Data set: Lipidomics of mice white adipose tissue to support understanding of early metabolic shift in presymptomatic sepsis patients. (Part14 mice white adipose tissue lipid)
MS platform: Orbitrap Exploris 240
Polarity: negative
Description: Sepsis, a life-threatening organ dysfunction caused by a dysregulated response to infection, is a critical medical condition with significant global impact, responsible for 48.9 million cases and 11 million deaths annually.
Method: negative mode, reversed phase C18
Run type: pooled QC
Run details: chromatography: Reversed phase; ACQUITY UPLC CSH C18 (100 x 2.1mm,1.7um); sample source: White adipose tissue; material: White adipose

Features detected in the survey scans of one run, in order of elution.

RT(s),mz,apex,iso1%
497,1057.043,8.2e5,73
497,1102.052,6.1e5,91
497,1148.092,4.6e5,64
497,1163.106,4.1e5,105
497,879.194,3.3e6,86
497,1146.097,9.6e5,-
497,1145.093,8.1e5,-
497,852.574,6.2e5,61
497,1101.049,5.1e5,-
497,962.050,4.6e5,-
497,525.078,4.5e5,-
498,790.561,2.4e6,45
498,810.565,1.4e6,-
498,1055.043,6.6e5,-
498,782.494,3.7e5,31
499,757.191,1.0e6,62
499,1089.124,6.1e5,-
499,1131.133,7.2e5,108
499,446.085,4.7e5,-
500,967.174,6.7e5,96
501,892.085,2.0e6,61
501,902.113,1.7e6,60
501,595.099,1.4e6,53
501,794.171,8.4e5,-
501,1054.153,6.5e5,71
501,820.189,5.9e5,82
501,722.513,5.7e5,53
501,1085.127,1.6e6,103
501,793.170,1.0e6,-
501,795.167,9.6e5,67
501,445.084,9.1e5,-
501,814.500,7.5e5,55
501,882.057,6.3e5,66
501,876.469,4.9e5,56
501,1046.114,4.9e5,-
501,1135.133,3.3e5,-
502,937.181,3.5e6,89
502,877.119,8.6e5,86
502,941.172,5.7e5,-
502,1090.115,4.2e5,-
502,829.194,3.5e5,58
503,1005.166,4.5e5,85
504,803.105,1.0e6,81
505,931.132,1.4e6,-
505,992.072,1.6e6,95
505,1007.149,1.4e6,94
505,956.153,4.6e5,84
506,929.132,1.3e6,86
506,963.123,7.4e5,94
507,982.043,1.2e6,92
507,727.108,1.2e6,69
508,817.157,2.1e6,75
508,952.052,4.9e5,80
509,962.080,4.3e5,41
510,803.197,1.0e6,73
512,812.543,3.9e5,49
512,863.076,3.9e5,-
513,953.122,3.4e6,86
513,863.162,1.4e6,74
513,1097.087,8.5e5,89
513,935.113,6.6e5,85
513,808.511,4.6e5,48
513,855.132,3.7e5,-
513,981.117,3.6e5,72
514,1107.980,1.1e6,67
514,1118.009,8.4e5,67
514,1116.011,7.1e5,92
514,1052.041,6.0e5,93
514,1023.091,3.9e5,93
514,1067.121,3.6e5,70
514,1027.161,5.5e5,69
514,1044.011,5.1e5,72
514,1025.162,4.7e5,-
514,1042.015,4.5e5,91
514,1072.170,3.4e5,84
515,552.499,5.4e5,43
516,598.505,2.3e6,40
516,772.528,8.9e5,49
516,1026.165,5.1e5,-
516,588.476,9.5e5,39
516,615.495,5.1e5,40
518,646.482,3.5e5,35
521,242.943,3.8e5,-
522,1105.983,7.5e5,91
522,1109.978,6.4e5,60
522,722.513,5.0e5,47
522,1097.952,3.9e5,72
524,938.182,4.4e5,-
524,843.167,3.3e5,-
524,812.582,4.7e5,-
525,1036.090,7.7e5,66
525,1018.038,7.7e5,68
525,1016.038,5.3e5,75
525,939.179,4.2e5,62
525,978.112,4.1e5,85
525,1144.139,3.7e5,90
526,833.189,1.3e6,79
526,1026.071,1.1e6,93
526,567.088,8.1e5,49
526,968.085,7.5e5,85
